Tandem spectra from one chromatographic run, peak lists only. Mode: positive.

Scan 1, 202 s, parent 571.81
(554.5802) 0.03
(545.3184) 0.07
(544.3063) 0.58
(543.2992) 1.00
(542.6288) 0.11
(539.4170) 0.03
(536.2229) 0.08
(525.2147) 0.03
(522.2326) 0.10
(516.4053) 0.03
(499.4220) 0.09
(498.4458) 0.04
(497.3951) 0.05
(467.2634) 0.07
(321.1622) 0.04

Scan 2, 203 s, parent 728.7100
(700.2597) 0.34
(699.3073) 1.00
(656.4474) 0.06
(655.3274) 0.16
(654.2647) 0.12
(653.3130) 0.45
(624.3873) 0.08
(623.3419) 0.27
(609.2808) 0.10
(607.2189) 0.07
(602.3495) 0.07
(555.2004) 0.08
(509.2445) 0.07
(477.3255) 0.06
(433.2896) 0.09
(430.2822) 0.08
(373.2355) 0.13
(305.2513) 0.06

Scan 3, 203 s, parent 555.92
(529.2593) 0.05
(528.2191) 0.26
(527.2279) 1.00
(483.2547) 0.04
(451.2176) 0.11
(430.2445) 0.07
(305.2198) 0.06

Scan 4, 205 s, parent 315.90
(299.3246) 0.07
(297.3042) 0.06
(284.3103) 0.04
(283.1768) 0.04
(270.2303) 0.06
(260.1213) 0.05
(257.1494) 0.07
(255.1989) 0.06
(246.9414) 0.07
(241.0888) 0.05
(202.9741) 0.12
(187.0457) 0.09
(177.0837) 0.04
(170.0271) 1.00
(169.0012) 0.04
(164.8973) 0.08
(135.0705) 0.06
(133.0275) 0.05

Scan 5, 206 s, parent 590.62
(573.3976) 0.20
(572.5068) 0.40
(571.5514) 0.76
(558.3557) 0.21
(557.3513) 0.33
(547.4455) 0.21
(546.4495) 0.16
(545.5050) 0.24
(544.3442) 0.43
(543.3928) 0.23
(532.5800) 0.29
(531.4655) 1.00
(530.3669) 0.17
(529.4905) 0.18
(522.8854) 0.15
(501.2027) 0.28
(443.4146) 0.16
(282.9071) 0.15

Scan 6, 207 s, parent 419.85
(402.4048) 0.18
(401.3244) 0.56
(392.1829) 0.49
(391.1472) 0.90
(387.3343) 0.46
(375.2863) 0.13
(373.2667) 0.16
(361.2025) 0.65
(360.1102) 0.97
(359.3210) 0.27
(346.1414) 0.22
(345.2016) 1.00
(331.3095) 0.17
(315.2518) 0.12
(307.0650) 0.13
(294.2374) 0.44
(293.1468) 0.49
(264.3198) 0.12

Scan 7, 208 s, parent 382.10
(364.3912) 0.60
(363.2421) 0.56
(350.6825) 0.10
(349.3148) 0.29
(345.4014) 0.13
(336.9440) 0.23
(327.1519) 1.00
(324.3412) 0.21
(323.3359) 0.70
(312.9547) 0.09
(309.1222) 0.15
(289.1198) 0.13
(278.3190) 0.30
(270.0724) 0.14
(269.0320) 0.22
(214.0594) 0.17
(191.0638) 1.00
(181.2140) 0.10

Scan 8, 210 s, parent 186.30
(172.0594) 0.34
(169.1524) 0.22
(168.0694) 1.00
(165.0727) 0.13
(157.1526) 0.54
(155.0140) 0.53
(153.8692) 0.13
(152.9689) 0.06
(145.0976) 0.09
(143.1263) 0.07
(139.9137) 0.14
(126.1289) 0.16
(87.9869) 0.16

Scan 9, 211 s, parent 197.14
(184.8251) 0.05
(180.0722) 0.19
(179.1239) 0.26
(178.1859) 0.19
(169.1582) 0.25
(167.1915) 0.04
(165.0876) 0.05
(164.0590) 0.32
(162.9146) 0.13
(153.1149) 0.14
(152.1273) 1.00
(139.0253) 0.49
(138.1020) 0.08
(135.0718) 0.05
(122.8371) 0.55
(111.0607) 0.21
(108.8917) 0.06
(94.0221) 0.05

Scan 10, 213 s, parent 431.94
(414.1069) 0.03
(405.2341) 0.26
(404.2209) 0.17
(403.2175) 1.00
(402.2052) 0.10
(387.2019) 0.04
(361.0762) 0.04
(359.1209) 0.12
(341.2208) 0.03
(327.2132) 0.12
(326.0991) 0.03
(306.1721) 0.08
(305.1750) 0.04
(262.1192) 0.03

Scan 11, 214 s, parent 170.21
(151.9930) 1.00
(151.0525) 0.20
(141.0989) 0.20
(126.1271) 0.21

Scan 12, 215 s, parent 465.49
(448.4338) 0.10
(447.2859) 0.12
(446.3740) 0.07
(433.0598) 0.14
(429.4993) 0.06
(407.2591) 0.10
(404.8743) 0.09
(397.2279) 0.24
(377.3255) 0.05
(354.2339) 0.07
(353.2437) 0.07
(352.3490) 0.06
(349.0599) 0.07
(346.2087) 0.07
(340.0310) 0.06
(333.0123) 0.07
(329.2424) 0.08
(305.2508) 1.00

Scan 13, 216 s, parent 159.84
(142.9985) 0.03
(131.1507) 0.81
(117.0137) 0.19
(113.0224) 0.06
(103.0184) 0.06
(102.0903) 0.05
(90.9490) 1.00

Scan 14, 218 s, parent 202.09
(185.9232) 0.43
(185.0742) 0.34
(184.2173) 0.86
(174.9018) 0.29
(173.0052) 0.20
(169.1197) 1.00
(159.0600) 0.91
(158.1781) 0.85
(140.9316) 0.76
(134.0663) 0.30
(132.9602) 0.50
(130.0824) 0.25
(116.9321) 0.21
(115.8575) 0.22
(108.9902) 0.30
(107.9489) 0.80
(104.9475) 0.32
(90.9359) 0.36

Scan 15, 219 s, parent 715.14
(700.4733) 0.25
(697.5162) 0.34
(696.4866) 0.41
(695.3912) 0.23
(685.6035) 0.26
(682.6169) 0.32
(670.5040) 0.23
(669.3541) 0.38
(657.6447) 0.35
(656.4895) 0.48
(655.4518) 1.00
(654.2431) 0.41
(646.9446) 0.29
(645.8195) 0.34
(603.2540) 0.26
(602.1801) 0.41
(579.1725) 0.24
(283.3530) 0.27

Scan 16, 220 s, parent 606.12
(589.3609) 0.71
(588.1796) 0.98
(587.1947) 0.95
(574.4990) 0.65
(560.0849) 0.77
(558.9926) 0.58
(547.0211) 1.00
(545.7373) 0.79
(538.1223) 0.97
(531.1818) 0.66
(494.1369) 0.59
(485.4551) 0.53
(470.0332) 0.56
(459.0152) 0.55
(449.3002) 0.54
(407.3317) 0.57
(377.2569) 0.55
(323.3787) 0.91

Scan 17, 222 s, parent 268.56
(251.3028) 0.62
(250.2467) 0.15
(238.0768) 0.14
(236.2228) 0.23
(224.0681) 0.24
(211.0455) 0.62
(209.0789) 0.19
(201.1325) 0.29
(200.1474) 0.41
(181.2014) 0.19
(180.1979) 0.13
(170.0706) 0.12
(153.0780) 0.12
(136.0721) 1.00
(122.0644) 0.10
(108.8630) 0.22
(82.9590) 0.09
(81.0597) 0.37

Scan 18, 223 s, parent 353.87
(337.1853) 0.09
(336.2946) 0.22
(326.1220) 0.20
(325.3680) 0.18
(321.1794) 0.25
(309.1739) 0.09
(296.2182) 0.07
(295.1939) 0.15
(294.2675) 0.11
(293.3316) 0.11
(285.1617) 0.10
(283.0875) 0.08
(275.1192) 0.10
(265.1584) 0.13
(207.9698) 0.10
(206.9740) 0.08
(206.1090) 1.00
(170.0370) 0.16

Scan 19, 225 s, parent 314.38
(296.2924) 1.00
(295.0905) 0.48
(283.8937) 0.27
(281.2021) 0.50
(272.0172) 0.27
(271.1847) 0.44
(269.3262) 0.48
(268.2307) 0.54
(267.0023) 0.36
(259.1889) 0.22
(255.2049) 0.30
(246.9775) 0.37
(202.9105) 0.70
(187.9941) 0.24
(187.1073) 0.34
(181.0652) 0.46
(164.9261) 0.20
(134.9898) 0.28

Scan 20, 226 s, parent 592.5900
(575.1962) 0.17
(574.3105) 0.38
(573.2844) 0.30
(561.2983) 0.27
(560.1218) 1.00
(549.1428) 0.09
(547.2226) 0.19
(546.2316) 0.27
(545.3613) 0.11
(534.1490) 0.15
(533.2694) 0.20
(532.3783) 0.14
(531.4678) 0.13
(519.1958) 0.13
(518.2635) 0.57
(517.5356) 0.12
(342.3102) 0.12
(335.2387) 0.09

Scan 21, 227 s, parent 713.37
(696.7866) 0.19
(695.6871) 0.26
(694.9963) 0.19
(694.3618) 0.32
(693.4195) 0.26
(682.4984) 0.18
(680.3127) 0.38
(679.4910) 0.21
(667.6923) 0.22
(655.6652) 0.40
(654.2913) 0.20
(653.4664) 0.52
(652.7367) 0.38
(641.8485) 0.17
(628.0157) 0.21
(582.1252) 0.17
(430.1968) 1.00
(283.2746) 0.18

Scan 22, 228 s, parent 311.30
(295.0540) 0.24
(294.1417) 0.78
(293.2216) 0.26
(292.3505) 1.00
(282.2628) 0.54
(280.0833) 0.22
(279.2059) 0.51
(278.0878) 0.32
(264.2586) 0.18
(253.1625) 0.23
(250.2133) 0.21
(243.8733) 0.26
(225.1434) 0.16
(214.1396) 0.75
(200.1095) 0.34
(195.0083) 0.16
(191.0511) 0.38
(165.0320) 0.41

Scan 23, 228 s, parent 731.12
(729.6022) 0.19
(713.5842) 0.28
(712.6895) 0.27
(711.8226) 0.57
(711.0704) 0.17
(698.4163) 0.23
(697.5416) 0.23
(693.8394) 0.22
(686.9482) 0.28
(673.4885) 0.17
(672.4791) 0.37
(671.4490) 0.60
(670.4912) 1.00
(669.6337) 0.39
(641.5378) 0.16
(599.5023) 0.27
(517.5342) 0.19
(500.7769) 0.18

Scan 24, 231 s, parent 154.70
(138.0405) 0.08
(135.9573) 0.90
(126.8962) 1.00
(122.0116) 0.05
(98.9795) 0.12

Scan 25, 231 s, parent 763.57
(747.0114) 0.12
(745.4670) 0.12
(744.5620) 0.52
(730.7842) 0.46
(720.6742) 0.18
(719.5125) 1.00
(717.7666) 0.11
(705.3864) 0.15
(703.9377) 0.24
(700.6191) 0.13
(675.4974) 0.16
(657.3564) 0.12
(650.1974) 0.16
(632.6920) 0.14
(621.5024) 0.37
(506.4697) 0.16
(480.5196) 0.13
(373.1374) 0.13

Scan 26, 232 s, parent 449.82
(432.3932) 0.16
(431.3542) 0.52
(430.3730) 0.19
(421.3375) 0.10
(418.3440) 0.12
(417.4857) 0.30
(416.4183) 0.16
(413.2543) 0.19
(405.0857) 0.14
(392.3530) 0.22
(391.3324) 1.00
(390.3219) 0.29
(389.2310) 0.24
(375.1493) 0.15
(347.3226) 0.11
(346.4081) 0.60
(337.1919) 0.41
(280.2674) 0.11

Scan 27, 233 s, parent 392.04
(374.1111) 1.00
(373.0821) 0.16
(363.1455) 0.16
(359.1958) 0.20
(333.2940) 0.26
(332.0566) 0.23
(331.2008) 0.10
(329.9750) 0.14
(313.1577) 0.14
(279.1309) 0.26
(267.1636) 0.07
(266.0955) 0.59
(265.1101) 0.30
(264.1489) 0.20
(260.8848) 0.13
(199.9681) 0.09
(167.0202) 0.17
(148.9100) 0.83

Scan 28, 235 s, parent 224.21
(208.0784) 0.03
(207.0586) 1.00
(205.9548) 0.23
(205.0634) 0.04
(196.9919) 0.06
(195.9816) 0.04
(194.9566) 0.09
(192.0468) 0.11
(191.1098) 0.19
(181.1570) 0.04
(178.9845) 0.04
(177.1447) 0.05
(166.1568) 0.03
(164.9371) 0.11
(151.1648) 0.03

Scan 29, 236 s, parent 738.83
(727.6608) 0.40
(721.7362) 0.25
(720.6476) 0.26
(715.6497) 0.25
(706.6440) 0.28
(700.2539) 0.26
(695.5393) 0.32
(692.0089) 0.51
(680.1641) 0.44
(679.3691) 1.00
(678.5295) 0.48
(677.6133) 0.66
(671.1660) 0.27
(670.0648) 0.85
(653.2269) 0.35
(626.6533) 0.26
(625.8378) 0.23
(601.6602) 0.54

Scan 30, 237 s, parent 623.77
(606.4863) 0.42
(605.6470) 0.83
(604.6948) 0.99
(592.4725) 0.62
(591.3468) 0.70
(590.3358) 0.48
(579.3580) 0.36
(578.0490) 0.37
(577.0452) 0.36
(564.3959) 0.47
(563.2502) 0.62
(555.1194) 0.41
(549.2271) 0.46
(499.2016) 1.00
(463.6980) 0.36
(386.2782) 0.77
(374.0935) 0.45
(261.1148) 0.76

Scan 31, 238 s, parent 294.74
(277.2679) 0.51
(276.3226) 0.64
(267.1979) 0.21
(266.1250) 0.47
(263.1558) 0.65
(262.1406) 0.50
(249.2043) 0.84
(248.2355) 0.70
(247.1588) 0.32
(242.2726) 0.31
(238.2450) 0.22
(235.9232) 0.37
(235.2113) 0.54
(223.0558) 0.26
(220.1218) 1.00
(218.9607) 0.32
(154.0562) 0.20
(104.9345) 0.25

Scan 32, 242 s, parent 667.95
(651.2748) 0.34
(650.4913) 0.36
(649.5660) 0.34
(648.6241) 0.44
(641.3888) 0.67
(637.4543) 0.19
(635.5966) 0.29
(624.3477) 0.20
(623.3649) 0.27
(621.9222) 0.38
(608.3101) 0.19
(595.2792) 0.30
(592.9000) 0.27
(544.1974) 0.34
(389.1405) 0.22
(386.3499) 0.19
(385.3353) 1.00
(305.1909) 0.24

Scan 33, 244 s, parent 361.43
(343.3289) 0.49
(342.3358) 0.39
(333.8801) 0.39
(332.2312) 0.35
(330.1945) 0.26
(328.4029) 0.19
(316.3547) 0.32
(315.1938) 0.40
(314.1089) 0.23
(305.2273) 1.00
(302.2151) 0.18
(288.1538) 0.12
(268.2686) 0.22
(261.2164) 0.14
(214.1323) 0.73
(169.8839) 0.15
(148.1481) 0.14
(122.0976) 0.16

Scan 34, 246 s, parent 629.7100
(612.4304) 0.25
(611.5299) 1.00
(610.6650) 0.88
(609.6818) 0.20
(597.5212) 0.21
(596.5271) 0.37
(585.4360) 0.39
(584.5324) 0.32
(583.6486) 0.55
(582.4827) 0.59
(571.4686) 0.44
(570.3734) 0.39
(569.2736) 0.40
(560.4730) 0.19
(554.9745) 0.19
(554.0190) 0.18
(541.4482) 0.19
(517.2847) 0.45

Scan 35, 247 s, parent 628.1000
(611.4225) 0.51
(610.4050) 0.57
(609.5000) 0.72
(608.7528) 0.31
(596.5721) 0.41
(595.4344) 0.35
(585.2192) 0.33
(583.5203) 0.24
(582.5464) 0.44
(580.8232) 0.24
(569.2125) 0.62
(567.5679) 0.53
(559.5859) 0.49
(538.0801) 0.28
(515.2385) 0.52
(492.1814) 0.25
(346.3838) 0.26
(345.1977) 1.00

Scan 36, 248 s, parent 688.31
(671.5283) 0.57
(670.6166) 0.84
(669.6895) 1.00
(668.8104) 0.46
(655.4653) 0.54
(643.6208) 0.24
(641.5450) 0.29
(630.5137) 0.23
(629.4927) 0.72
(628.6825) 0.40
(627.5916) 0.38
(576.4494) 0.26
(527.3750) 0.28
(503.3733) 0.25
(405.3881) 0.35
(321.2599) 0.66
(319.3452) 0.28
(311.3611) 0.29

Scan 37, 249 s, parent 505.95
(488.4025) 0.53
(487.4328) 0.99
(486.6583) 0.62
(475.1804) 0.20
(474.2693) 0.19
(473.4492) 0.42
(462.3044) 0.30
(461.2361) 0.33
(460.2852) 0.16
(459.4489) 0.17
(448.4364) 0.20
(447.3758) 1.00
(446.5061) 0.25
(445.2916) 0.39
(444.1236) 0.26
(443.3835) 0.19
(437.3022) 0.37
(393.0906) 0.16

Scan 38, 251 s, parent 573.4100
(555.5054) 1.00
(554.4554) 0.63
(545.2900) 0.21
(544.2913) 0.58
(540.6617) 0.27
(528.3993) 0.37
(527.4650) 0.31
(526.2156) 0.29
(523.3110) 0.42
(515.4191) 0.41
(514.3051) 0.34
(513.2858) 0.38
(511.5609) 0.41
(504.0316) 0.22
(498.3204) 0.31
(482.2557) 0.22
(460.3727) 0.31
(283.3433) 0.57

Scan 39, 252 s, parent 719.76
(702.7169) 0.28
(701.6771) 0.39
(700.6758) 0.72
(688.1820) 0.31
(687.2881) 0.27
(683.6476) 0.24
(673.4409) 0.27
(661.4156) 0.25
(660.5284) 0.21
(659.5526) 0.37
(658.5861) 0.31
(651.2852) 0.24
(631.8337) 0.20
(437.4166) 0.21
(379.2610) 0.19
(351.4298) 0.23
(336.3492) 0.24
(335.3394) 1.00

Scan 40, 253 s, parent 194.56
(177.1806) 0.24
(176.1750) 0.24
(167.1439) 0.48
(166.0532) 1.00
(153.0800) 0.06
(151.0858) 0.27
(150.0351) 0.09
(148.9253) 0.18
(138.0171) 0.11
(126.1443) 0.24
(123.0775) 0.05
(97.9540) 0.07

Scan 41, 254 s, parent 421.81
(404.2838) 0.20
(403.3415) 0.40
(402.4827) 0.09
(389.2102) 0.44
(377.2608) 0.10
(364.3183) 0.23
(363.3092) 0.97
(362.2358) 0.13
(361.2151) 0.17
(359.3140) 0.10
(333.2821) 0.08
(321.1186) 0.57
(319.3425) 0.27
(318.2164) 1.00
(206.0897) 0.22
(164.9358) 0.09
(146.8694) 0.10
(126.0213) 0.09

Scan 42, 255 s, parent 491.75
(474.3486) 0.56
(473.4125) 1.00
(460.4213) 0.22
(459.4001) 0.64
(448.2989) 0.17
(447.3597) 0.17
(446.3223) 0.24
(445.3836) 0.22
(434.2943) 0.22
(433.4207) 0.49
(432.3375) 0.30
(431.3128) 0.39
(430.2065) 0.22
(429.3778) 0.20
(413.4062) 0.17
(393.1458) 0.15
(365.2802) 0.18
(309.2457) 0.18

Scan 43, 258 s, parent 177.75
(168.0999) 0.03
(163.0294) 0.03
(160.9299) 0.16
(160.0958) 0.26
(150.0844) 0.07
(149.0736) 1.00
(135.0165) 0.07
(133.0712) 0.04
(121.0979) 0.20
(109.0090) 0.04
(107.0579) 0.04
(95.0750) 0.06

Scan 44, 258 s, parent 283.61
(265.1622) 0.04
(254.9934) 0.36
(253.0975) 0.36
(250.9985) 0.27
(238.0923) 0.03
(236.9773) 1.00
(223.1391) 0.07
(209.0868) 0.24
(207.1474) 0.10
(205.0872) 0.09
(158.0823) 0.80
(154.1838) 0.05
(126.0455) 0.08
(97.9559) 0.07

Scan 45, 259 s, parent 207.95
(189.9960) 0.19
(189.1016) 0.06
(180.0444) 0.15
(179.1248) 1.00
(177.0452) 0.05
(167.9742) 0.06
(166.9787) 0.05
(165.9525) 0.07
(164.9791) 0.15
(151.0636) 0.07
(147.9312) 0.28
(146.9945) 0.26
(141.1665) 0.07
(140.0637) 0.66
(135.0497) 0.05
(134.0332) 0.05
(112.0559) 0.07
(98.0232) 0.22

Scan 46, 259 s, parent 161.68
(144.1751) 0.10
(142.9756) 0.05
(134.0076) 0.16
(133.1016) 1.00
(119.1475) 0.10
(117.1139) 0.08
(114.8742) 0.40
(104.9529) 0.07
(103.0926) 0.42
(102.0377) 0.22
(83.0979) 0.05
(59.9719) 0.88

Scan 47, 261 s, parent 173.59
(155.0416) 0.53
(146.1830) 0.26
(145.1020) 1.00
(143.1192) 0.04
(132.1454) 0.06
(131.0061) 0.20
(130.0162) 0.37
(128.0555) 0.05
(127.0179) 0.19
(116.0472) 0.16
(114.0351) 0.12
(112.1397) 0.13
(104.9260) 0.29
(97.1037) 0.06
(94.9580) 0.28
(84.9506) 0.14
(69.9805) 0.55

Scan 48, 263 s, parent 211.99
(196.1540) 0.12
(194.1093) 0.51
(193.0686) 1.00
(184.0929) 0.33
(183.2184) 0.25
(179.0636) 0.30
(176.0377) 0.15
(166.9945) 0.63
(166.0505) 0.15
(165.2055) 0.49
(155.0375) 0.13
(153.0864) 0.27
(152.0607) 0.40
(151.1567) 0.15
(149.0000) 0.33
(147.0993) 0.13
(143.0316) 0.20
(127.0676) 0.27

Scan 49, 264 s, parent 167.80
(150.8942) 0.10
(150.0283) 0.29
(149.1453) 0.62
(140.8851) 0.10
(140.1035) 0.14
(139.0202) 0.43
(137.0984) 0.09
(135.0715) 0.91
(126.0388) 0.06
(124.9968) 0.19
(124.0137) 0.14
(123.0555) 0.40
(121.1111) 1.00
(110.9058) 0.09
(110.0750) 0.11
(109.1430) 0.19
(107.0412) 0.31
(82.9656) 0.06

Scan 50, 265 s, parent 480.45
(463.3175) 0.65
(462.3816) 0.77
(461.3161) 0.62
(449.3271) 0.15
(448.3978) 0.30
(447.4421) 1.00
(443.3216) 0.17
(435.3253) 0.16
(421.3195) 0.29
(420.2800) 0.19
(419.3301) 0.32
(405.3206) 0.18
(375.2524) 0.15
(339.3323) 0.15
(333.0300) 0.20
(306.0826) 0.23
(305.1787) 0.40
(184.1723) 0.16

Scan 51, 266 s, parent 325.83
(309.1714) 0.79
(308.3513) 0.26
(307.1531) 0.22
(294.1494) 1.00
(293.1473) 0.11
(291.9941) 0.09
(291.1651) 0.43
(280.0343) 0.11
(266.0374) 0.12
(264.0129) 0.11
(263.0270) 0.24
(251.1379) 0.09
(233.1135) 0.14
(215.0571) 0.14
(214.0577) 0.34
(206.1569) 0.19
(178.0840) 0.11
(104.0538) 0.10

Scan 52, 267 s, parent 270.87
(254.1555) 0.16
(252.9427) 0.40
(239.0710) 0.59
(234.2364) 0.14
(227.1105) 0.27
(225.9659) 0.29
(224.9847) 0.22
(214.1345) 0.11
(210.9987) 0.41
(197.0216) 0.16
(196.0974) 0.16
(168.8890) 1.00
(168.1968) 0.36
(164.9463) 0.32
(155.0302) 0.15
(146.9851) 0.15
(134.9925) 0.79
(125.0994) 0.11

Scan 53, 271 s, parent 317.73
(300.0649) 0.16
(299.0904) 0.13
(289.2790) 0.09
(288.0994) 0.07
(287.1570) 0.13
(285.1604) 0.11
(273.0198) 0.11
(261.0292) 0.13
(259.1136) 0.07
(247.0973) 0.08
(241.1748) 0.08
(228.1275) 1.00
(191.0185) 0.20
(189.0835) 0.07
(186.0803) 0.13
(177.0878) 0.10
(170.0757) 0.38
(161.1423) 0.07

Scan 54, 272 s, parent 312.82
(295.1810) 0.90
(294.1515) 1.00
(284.2344) 0.18
(281.2030) 0.29
(280.2236) 0.23
(269.2060) 0.26
(267.3137) 0.25
(266.1741) 0.46
(253.2495) 0.19
(251.9904) 0.26
(250.1748) 0.26
(222.2119) 0.31
(214.0559) 0.33
(208.0883) 0.46
(201.0258) 0.28
(200.0683) 0.70
(181.1539) 0.21
(165.0101) 0.69

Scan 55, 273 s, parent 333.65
(316.1583) 0.09
(315.1089) 0.11
(305.2007) 0.13
(290.2753) 0.08
(287.1198) 0.06
(272.0572) 0.23
(262.1414) 0.05
(261.1892) 1.00
(240.2628) 0.12
(228.0167) 0.24
(208.1578) 0.15
(207.2111) 0.06
(206.1190) 0.08
(200.0301) 0.06
(186.0018) 0.21
(165.0375) 0.04
(147.9868) 0.10
(136.0879) 0.10

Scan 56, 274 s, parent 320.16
(303.2374) 0.68
(301.9782) 0.69
(301.3022) 0.49
(292.1353) 0.37
(291.2894) 0.62
(289.2308) 0.32
(287.9942) 0.64
(282.2439) 0.37
(273.2504) 0.28
(263.3080) 1.00
(261.2138) 0.97
(259.2463) 0.32
(214.0632) 0.97
(207.8320) 0.27
(201.1553) 0.40
(200.1575) 0.54
(178.0101) 0.41
(164.1632) 0.41

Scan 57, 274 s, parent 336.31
(319.2575) 0.36
(318.1348) 0.28
(317.1406) 0.54
(308.2779) 0.19
(307.2386) 0.21
(306.2802) 0.10
(305.1050) 1.00
(304.3048) 0.16
(303.2138) 0.39
(292.1297) 0.16
(291.1477) 0.19
(279.3076) 0.21
(277.2109) 0.74
(275.2239) 0.10
(263.2086) 0.11
(247.1704) 0.26
(179.9758) 0.11
(147.9554) 0.21

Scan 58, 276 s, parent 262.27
(245.1791) 0.65
(244.2047) 0.69
(243.1244) 1.00
(234.8734) 0.69
(233.1145) 0.81
(218.1573) 0.31
(216.2324) 0.36
(203.0958) 0.91
(191.9832) 1.00
(189.0174) 0.66
(187.0296) 0.35
(175.0415) 0.38
(173.1653) 0.33
(150.0287) 0.33
(149.1636) 0.36
(139.1001) 0.27
(135.9661) 0.29
(133.9275) 0.36

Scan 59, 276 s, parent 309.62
(292.1823) 0.18
(291.1262) 0.37
(282.3368) 0.10
(281.2085) 0.82
(280.2342) 0.61
(277.1089) 0.27
(264.1788) 0.15
(263.1529) 1.00
(262.1055) 0.57
(251.2368) 0.25
(249.2321) 0.09
(237.2594) 0.15
(236.1378) 0.13
(235.1365) 0.13
(234.1274) 0.13
(221.0985) 0.20
(138.0218) 0.23
(136.9574) 0.32

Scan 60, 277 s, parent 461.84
(444.3928) 0.16
(443.6746) 0.28
(443.0555) 0.67
(435.3698) 0.15
(433.2838) 0.61
(431.1350) 0.25
(429.3821) 0.62
(425.3744) 0.16
(417.2747) 0.22
(415.4224) 0.25
(403.3585) 1.00
(401.2928) 0.49
(373.3597) 0.17
(337.1719) 0.39
(336.1699) 0.76
(335.1532) 0.15
(329.2455) 0.17
(164.9309) 0.32

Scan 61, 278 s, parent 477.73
(460.3033) 0.21
(459.4264) 0.51
(458.5257) 0.19
(450.2190) 0.22
(449.2332) 1.00
(445.2650) 0.26
(419.2566) 0.28
(418.2974) 0.18
(417.3222) 0.19
(405.2502) 0.32
(404.2243) 0.23
(403.1548) 0.98
(387.1534) 0.16
(373.2388) 0.66
(365.1773) 0.64
(357.2847) 0.22
(352.1559) 0.48
(305.1858) 0.41

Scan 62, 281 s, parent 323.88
(306.1548) 0.18
(305.2357) 1.00
(291.2037) 0.96
(279.2415) 0.48
(277.0876) 0.44
(265.2391) 0.43
(263.2596) 0.45
(261.2458) 0.26
(251.9966) 0.49
(251.1282) 0.64
(245.1941) 0.24
(235.1854) 0.62
(234.0864) 0.18
(209.0890) 0.22
(195.2138) 0.16
(191.1037) 0.22
(177.0383) 0.38
(111.0800) 0.16

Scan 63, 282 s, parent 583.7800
(566.2744) 0.36
(565.4099) 0.58
(564.7504) 0.33
(555.3744) 0.20
(552.1716) 0.22
(551.4543) 0.36
(539.2972) 0.25
(537.3008) 0.26
(526.2626) 0.25
(525.1940) 0.58
(523.9633) 0.36
(522.9169) 0.23
(495.2013) 0.20
(471.2540) 0.34
(458.8144) 0.23
(345.1447) 0.32
(305.2294) 0.50
(301.2740) 1.00

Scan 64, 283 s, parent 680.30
(663.4437) 0.17
(662.4250) 0.18
(661.3430) 0.27
(653.4040) 0.36
(652.2975) 1.00
(651.5629) 0.13
(649.4151) 0.09
(648.3281) 0.13
(647.3904) 0.25
(637.2910) 0.09
(623.6937) 0.09
(621.5034) 0.11
(619.5856) 0.11
(617.3885) 0.11
(589.8649) 0.13
(576.2162) 0.17
(430.1819) 0.12
(397.2628) 0.13

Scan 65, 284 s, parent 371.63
(355.2328) 0.11
(354.2101) 0.07
(353.2807) 0.08
(339.3408) 0.16
(335.0725) 0.05
(329.3197) 0.04
(328.2138) 0.04
(327.0908) 0.08
(313.0177) 0.03
(311.2886) 0.04
(306.9217) 0.05
(297.3447) 0.04
(283.2776) 0.10
(268.2500) 1.00
(259.0546) 0.08
(241.0601) 0.03
(147.0451) 0.03
(129.1188) 0.04

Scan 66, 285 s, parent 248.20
(228.9956) 0.63
(221.2137) 0.34
(220.0017) 0.18
(205.2637) 0.34
(202.0720) 0.32
(200.7876) 0.30
(191.0896) 0.21
(175.0496) 0.48
(174.0157) 0.15
(164.9405) 0.30
(162.9883) 0.15
(149.0948) 0.28
(148.0410) 1.00
(145.9462) 0.27
(135.1487) 0.44
(130.0953) 0.25
(128.9462) 0.19
(103.9596) 0.23

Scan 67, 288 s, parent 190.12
(173.0343) 0.71
(172.1141) 0.60
(171.1039) 0.34
(154.1805) 0.09
(148.1241) 0.06
(147.1486) 0.17
(145.0953) 0.26
(144.1144) 1.00
(143.0635) 0.29
(135.1606) 0.05
(130.1129) 0.13
(129.0105) 0.09
(119.0127) 0.14
(114.9144) 0.07
(105.0228) 0.08
(85.9676) 0.07
(83.9831) 0.11
(60.0131) 0.10

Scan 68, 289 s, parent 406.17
(389.1804) 0.23
(388.2602) 0.43
(387.2490) 0.99
(377.2657) 0.22
(374.2235) 0.21
(373.2365) 0.53
(363.0954) 0.21
(362.2046) 0.21
(361.2902) 0.26
(349.2643) 0.25
(348.1596) 0.22
(347.1179) 1.00
(346.0183) 0.42
(345.2518) 0.43
(320.9402) 0.33
(319.2791) 0.21
(293.0711) 0.59
(280.1858) 0.29

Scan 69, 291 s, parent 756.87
(737.6111) 0.05
(712.5306) 0.03
(698.5585) 0.07
(697.4990) 1.00
(696.6202) 0.45
(695.6074) 0.06
(573.5406) 0.19
(572.4674) 0.05
(551.5158) 0.06

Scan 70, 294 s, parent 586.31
(569.4738) 0.93
(568.2836) 0.66
(567.4855) 0.81
(557.3242) 0.57
(555.5291) 0.50
(554.4507) 0.42
(553.6744) 1.00
(549.6943) 0.42
(543.3669) 0.41
(542.4659) 0.38
(541.4610) 0.85
(540.4434) 0.39
(529.5355) 0.47
(527.3601) 0.83
(525.3879) 0.77
(497.2007) 0.56
(473.0935) 0.61
(356.6777) 0.43

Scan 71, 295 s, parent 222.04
(205.1188) 0.18
(204.1331) 0.14
(203.1004) 0.19
(195.1449) 0.17
(194.1149) 0.09
(193.1846) 0.22
(179.1368) 0.06
(177.0632) 0.16
(176.0726) 0.12
(175.0950) 0.14
(166.0991) 0.05
(165.0336) 0.25
(162.9536) 1.00
(161.2093) 0.07
(154.1123) 0.05
(151.1833) 0.08
(142.8366) 0.11
(97.9935) 0.12

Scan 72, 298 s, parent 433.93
(416.2599) 0.07
(415.1921) 0.12
(407.2589) 0.04
(406.2543) 0.21
(405.2023) 1.00
(388.0557) 0.05
(387.2340) 0.21
(377.4026) 0.07
(365.2826) 0.04
(361.3434) 0.09
(359.0121) 0.15
(321.1661) 0.06
(308.1331) 0.14
(304.1323) 0.10
(263.0720) 0.04
(262.1642) 0.16
(261.2025) 0.04
(195.0168) 0.09

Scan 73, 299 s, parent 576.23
(545.3215) 0.06
(544.2319) 1.00
(533.2860) 0.07
(530.2948) 0.15
(516.3222) 0.04
(502.2286) 0.34

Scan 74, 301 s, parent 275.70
(264.9224) 0.04
(259.0889) 0.06
(257.1586) 0.22
(247.8823) 0.22
(247.0097) 1.00
(243.2547) 0.27
(234.1233) 0.08
(229.2852) 0.16
(218.8310) 0.09
(215.2408) 0.18
(208.0389) 0.05
(191.1742) 0.19
(188.1014) 0.08
(171.1535) 0.07
(163.9662) 0.04
(158.0196) 0.08
(139.8743) 0.05
(133.9159) 0.11

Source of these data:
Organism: Mus musculus
Acquired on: LTQ FT
Preparation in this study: Tissue sections analysed by nanospray desorption electrospray ionization (nanoDESI) on LTQ FT with data-dependent acquisition; various spray solvents (methanol, acetonitrile, acetone, ethyl acetate) and m/z ranges.
Material: abdomen tissue section
Title: mouse embryo tissue section nanoDESI data dependent collection
